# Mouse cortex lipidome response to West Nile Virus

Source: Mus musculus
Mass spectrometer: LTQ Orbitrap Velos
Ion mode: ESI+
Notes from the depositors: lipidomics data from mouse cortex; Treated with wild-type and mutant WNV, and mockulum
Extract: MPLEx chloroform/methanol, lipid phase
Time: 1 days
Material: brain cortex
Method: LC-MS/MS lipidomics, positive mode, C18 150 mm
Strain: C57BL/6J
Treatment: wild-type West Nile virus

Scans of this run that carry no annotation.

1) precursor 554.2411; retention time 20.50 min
223.0507=8; 271.2060=3; 279.1128=4; 321.0272=6; 335.1784=2; 397.0596=3; 453.1203=12; 509.1840=100

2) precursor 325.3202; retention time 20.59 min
161.1109=6; 197.2393=6; 235.2304=6; 253.2258=25; 267.1066=6; 280.2554=100; 283.0556=6; 289.3353=13; 297.0774=6; 307.3064=29

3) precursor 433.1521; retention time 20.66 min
208.8482=5; 210.9358=10; 279.2459=6; 318.9155=11; 320.9051=100; 322.8798=56; 377.0774=63; 398.3929=5; 415.2889=8; 416.4067=32

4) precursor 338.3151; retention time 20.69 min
179.1517=21; 185.9412=20; 205.0420=39; 223.9129=43; 226.1961=26; 240.0763=36; 253.9898=29; 268.1067=19; 297.1756=37; 321.3203=100

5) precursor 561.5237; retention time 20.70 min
263.2499=11; 264.2524=9; 280.1845=61; 281.1924=83; 282.2574=60; 364.2110=46; 365.2328=100; 487.4645=11; 488.3556=11; 543.3873=55

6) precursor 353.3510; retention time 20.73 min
194.1288=100; 279.1789=15; 318.2580=40; 336.0717=94; 348.2753=73

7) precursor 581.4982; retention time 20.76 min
353.2398=4; 455.3444=9; 477.5419=5; 507.3972=8; 521.6541=7; 525.2390=5; 549.3193=6; 563.3625=15; 564.5039=4; 581.4897=100

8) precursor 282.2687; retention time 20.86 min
245.2187=4; 247.1708=40; 264.1944=10; 265.1866=100

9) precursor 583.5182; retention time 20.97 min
174.0905=15; 219.1732=25; 266.9798=12; 304.9438=9; 313.2710=12; 342.3075=11; 442.3235=39; 465.2334=29; 473.1450=100; 474.1477=17

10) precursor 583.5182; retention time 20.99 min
219.1782=20; 287.1192=18; 304.2503=35; 341.2193=33; 442.2754=100; 473.1302=44; 498.3488=11; 523.3786=10; 565.3087=98; 566.4377=11

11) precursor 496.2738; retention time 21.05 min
184.1505=41; 340.1938=11; 351.3564=11; 406.3448=12; 425.3220=14; 436.1777=16; 440.2816=11; 443.0490=9; 464.4552=11; 478.4017=100

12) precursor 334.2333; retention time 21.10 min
108.0016=2; 114.0229=2; 118.1036=2; 127.9861=3; 131.9422=3; 178.2163=3; 334.2348=100

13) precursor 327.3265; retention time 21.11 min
98.9840=100; 106.8519=15; 109.1007=16; 115.0810=13; 174.9928=29; 233.0339=15; 245.2246=14; 280.2612=23; 282.2753=14; 295.2610=22

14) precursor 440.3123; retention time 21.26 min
155.0095=3; 266.2837=68; 267.2870=37; 268.2904=100; 284.2943=24; 285.2978=15; 286.3005=44; 365.2651=4; 366.2656=15; 422.2921=32

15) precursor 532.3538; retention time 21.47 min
343.3372=3; 357.2821=2; 371.2353=3; 391.2853=23; 431.1750=20; 469.3869=8; 487.2352=100; 487.8560=3; 514.3541=6; 515.3323=3

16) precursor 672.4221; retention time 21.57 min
184.0608=100; 531.3852=8; 549.4462=12; 574.5169=9; 579.3765=13; 613.2981=9; 622.4094=68; 629.4791=17; 654.3733=48; 655.4783=74

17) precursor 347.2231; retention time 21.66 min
144.1731=2; 170.0781=11; 206.0345=30; 264.1248=45; 330.1907=100; 347.2281=15

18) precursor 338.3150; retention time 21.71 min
165.1227=16; 212.2142=20; 267.2692=31; 275.1908=16; 293.0682=30; 303.3549=31; 306.3494=29; 310.3756=13; 320.2366=20; 321.3177=100

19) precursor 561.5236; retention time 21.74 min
246.2380=10; 264.3142=8; 280.3249=22; 281.2817=100; 282.2126=41; 501.3187=9; 516.4348=11; 525.4694=10; 543.5767=40; 544.4568=49

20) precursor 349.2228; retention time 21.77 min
142.0641=3; 144.1500=3; 170.0739=11; 206.0637=5; 207.0923=4; 208.0056=35; 265.1246=6; 266.0788=42; 331.1394=17; 332.1680=100

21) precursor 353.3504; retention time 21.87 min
180.0175=5; 223.1500=6; 235.2502=7; 245.1062=6; 263.2409=41; 281.1327=45; 294.2450=6; 308.3572=12; 335.2303=100; 336.3534=18

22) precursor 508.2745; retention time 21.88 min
124.9372=5; 155.0100=5; 167.9793=48; 185.9899=3; 324.3248=6; 325.3286=19; 447.2237=100; 465.2340=5; 508.2759=15

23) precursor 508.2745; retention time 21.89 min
167.9149=7; 324.3255=5; 325.3144=16; 421.2368=13; 447.2123=100; 463.3455=4; 490.2846=4

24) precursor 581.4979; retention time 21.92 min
392.3982=34; 393.3486=86; 440.3542=100; 441.3262=36; 501.2409=15; 523.5059=35; 525.2841=25; 538.3859=17; 563.4005=65; 564.3244=25

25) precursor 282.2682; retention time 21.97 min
142.1281=2; 156.1715=2; 163.1707=3; 184.1736=3; 212.1656=3; 226.2651=3; 246.1968=3; 247.1797=49; 264.1284=12; 265.1865=100

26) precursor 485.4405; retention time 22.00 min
145.9973=4; 176.9920=29; 184.0731=4; 195.0024=11; 223.0519=8; 271.2042=5; 279.1131=9; 373.0935=4; 429.1576=22; 443.2524=100

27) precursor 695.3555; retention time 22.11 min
341.3116=45; 393.3739=43; 555.5696=52; 609.7111=53; 611.4091=34; 637.3894=37; 638.4883=38; 653.5286=47; 664.3469=44; 678.4135=100

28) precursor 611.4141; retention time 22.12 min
149.0445=26; 221.0837=36; 285.0091=31; 286.0089=21; 299.0597=17; 339.2994=18; 355.0692=91; 356.0690=100; 426.3261=21; 470.3579=18

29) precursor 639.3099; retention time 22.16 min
337.0227=6; 338.0262=7; 393.0852=7; 394.0885=12; 395.0909=11; 526.1827=20; 527.1851=42; 582.2450=21; 583.2478=100; 639.3106=9

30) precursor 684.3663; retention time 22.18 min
359.0289=2; 394.0882=3; 525.1643=8; 526.1867=6; 527.1858=16; 582.2454=33; 583.2476=100; 638.3102=6; 639.3101=59

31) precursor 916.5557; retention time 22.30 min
575.3819=5; 637.4878=100; 814.2312=6; 862.7546=17; 898.5839=30; 900.2778=5

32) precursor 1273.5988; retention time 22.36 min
525.2170=15; 581.2612=34; 637.3127=100

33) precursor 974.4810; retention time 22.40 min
373.1659=33; 581.5830=52; 638.3081=100; 656.3337=81; 713.5157=84; 732.4592=90; 793.3297=42; 916.7006=51; 956.5988=72; 957.5513=41

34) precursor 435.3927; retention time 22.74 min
154.0475=45; 171.0665=100; 320.7451=3; 322.9743=6; 400.3571=3; 417.3614=7; 418.3574=82

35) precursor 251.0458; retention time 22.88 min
113.1115=7; 121.1442=7; 145.0910=11; 149.1190=4; 165.1153=5; 174.9369=19; 192.0246=12; 215.1539=14; 232.2076=9; 233.1865=100

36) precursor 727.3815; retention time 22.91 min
184.0726=76; 248.2946=7; 369.1816=39; 543.3611=14; 544.3701=9; 557.2028=24; 613.2658=86; 669.3300=100; 696.3347=6; 727.3871=11

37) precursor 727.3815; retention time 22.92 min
606.6489=4; 628.6920=17; 629.5657=4; 667.4567=14; 668.4369=8; 669.3412=100; 683.5496=6; 692.0249=3; 708.4656=5; 709.5603=6

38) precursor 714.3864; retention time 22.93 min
181.0257=4; 184.0730=3; 245.0932=2; 283.1089=5; 283.2628=2; 313.1194=11; 369.1818=54; 557.2057=30; 613.2681=99; 669.3306=100

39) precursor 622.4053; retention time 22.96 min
183.9637=100; 339.9592=54; 341.1736=8; 380.2628=6; 454.7549=6; 519.1929=6; 538.2190=6; 594.3186=24; 604.2897=12; 605.3619=6

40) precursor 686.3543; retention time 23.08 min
184.0604=12; 198.0974=16; 266.0677=18; 436.3535=16; 546.4457=12; 570.4413=12; 630.4171=16; 651.4946=14; 668.5052=100; 669.4958=10

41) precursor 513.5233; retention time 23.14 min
256.2512=48; 257.2456=100; 258.2244=64; 495.5644=2

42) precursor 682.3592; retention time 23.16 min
184.0728=8; 341.3050=3; 393.0838=4; 525.1777=18; 581.2404=100; 637.3027=47

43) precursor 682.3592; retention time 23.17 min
341.3257=19; 414.1130=38; 541.4869=16; 558.3370=20; 584.6629=31; 585.6347=12; 623.3686=30; 636.6759=15; 637.4922=38; 664.3275=100

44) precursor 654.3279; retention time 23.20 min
274.0674=30; 313.9782=37; 342.2793=31; 465.4800=39; 486.3398=28; 532.5466=30; 556.4489=32; 635.6075=37; 636.5175=100; 637.3740=31

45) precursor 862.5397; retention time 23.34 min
183.9565=12; 478.3474=9; 677.5963=11; 688.4249=25; 689.4764=12; 718.4315=100; 726.4769=51; 732.5381=46; 775.5198=23; 844.5745=91

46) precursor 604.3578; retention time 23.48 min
265.2663=4; 463.3366=100; 464.4954=2; 548.4176=2

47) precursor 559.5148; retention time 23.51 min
417.4229=6; 418.4527=28; 461.4091=12; 498.3593=9; 500.3090=4; 501.3874=5; 541.4095=100; 542.3661=9; 550.4074=22; 551.2444=5

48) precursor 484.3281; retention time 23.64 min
97.1026=2; 154.9876=2; 155.0099=3; 184.0720=5; 310.3100=3; 312.3176=5; 341.3039=25; 342.3067=15; 343.3104=100

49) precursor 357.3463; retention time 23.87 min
103.1184=6; 115.0387=100; 153.8265=5; 168.0627=6; 225.1943=6; 239.7320=6; 285.0080=8; 287.0061=26; 290.0640=6; 302.2289=5

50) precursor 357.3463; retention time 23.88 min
163.0516=19; 164.1118=23; 189.2003=31; 231.1240=39; 243.0769=18; 269.0194=83; 298.0600=21; 314.1937=28; 329.2069=23; 339.3065=100

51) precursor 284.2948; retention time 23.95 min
150.0575=2; 171.1638=2; 214.1968=3; 228.2256=2; 247.3110=5; 248.2238=16; 249.2191=50; 266.2418=30; 267.2520=100

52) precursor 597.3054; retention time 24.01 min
92.0760=4; 115.0743=6; 261.1609=4; 317.2309=14; 341.3031=27; 342.3072=86; 419.6988=4; 436.3816=5; 455.1348=100; 469.5079=5

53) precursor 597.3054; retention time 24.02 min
315.2990=9; 317.1519=12; 339.3101=7; 382.4503=8; 455.0505=100; 456.1565=9; 495.4769=7; 538.3788=7; 553.5999=10; 579.4465=10

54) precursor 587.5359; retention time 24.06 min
342.2905=45; 367.3998=20; 396.2826=100; 446.4173=30; 447.4373=43; 527.2103=21; 542.3190=45; 545.3180=23; 569.3826=76; 570.2601=65

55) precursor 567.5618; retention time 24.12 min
285.2711=24; 423.3309=23; 426.3056=59; 457.1524=44; 469.4142=24; 495.3624=80; 511.2252=18; 521.7758=18; 549.4370=100; 550.3011=43

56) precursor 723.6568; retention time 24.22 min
124.9180=14; 153.9148=12; 176.9956=13; 184.0729=100; 185.0758=20; 301.2525=44; 329.7118=13; 507.8877=12; 603.5316=18; 625.5165=34

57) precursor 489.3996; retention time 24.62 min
128.9530=8; 166.0413=7; 206.0724=3; 207.0772=2; 232.2264=7; 249.1140=13; 250.1184=12; 302.3032=5; 457.3725=5; 489.4027=100

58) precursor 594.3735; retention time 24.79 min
141.9301=3; 339.9612=5; 341.2534=71; 341.9145=4; 392.2602=4; 453.2944=8; 464.2763=24; 482.2914=100; 482.9535=3; 576.3766=15

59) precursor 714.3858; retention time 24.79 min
181.0256=6; 184.0729=15; 245.0935=4; 283.1089=7; 313.1194=19; 339.1708=3; 369.1817=62; 557.2054=46; 613.2681=100; 669.3303=63

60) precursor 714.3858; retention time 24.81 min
573.5046=17; 591.6584=8; 613.3412=25; 615.8156=12; 655.2671=9; 658.1797=10; 669.3368=100; 670.3671=28; 695.8867=13; 696.5093=24
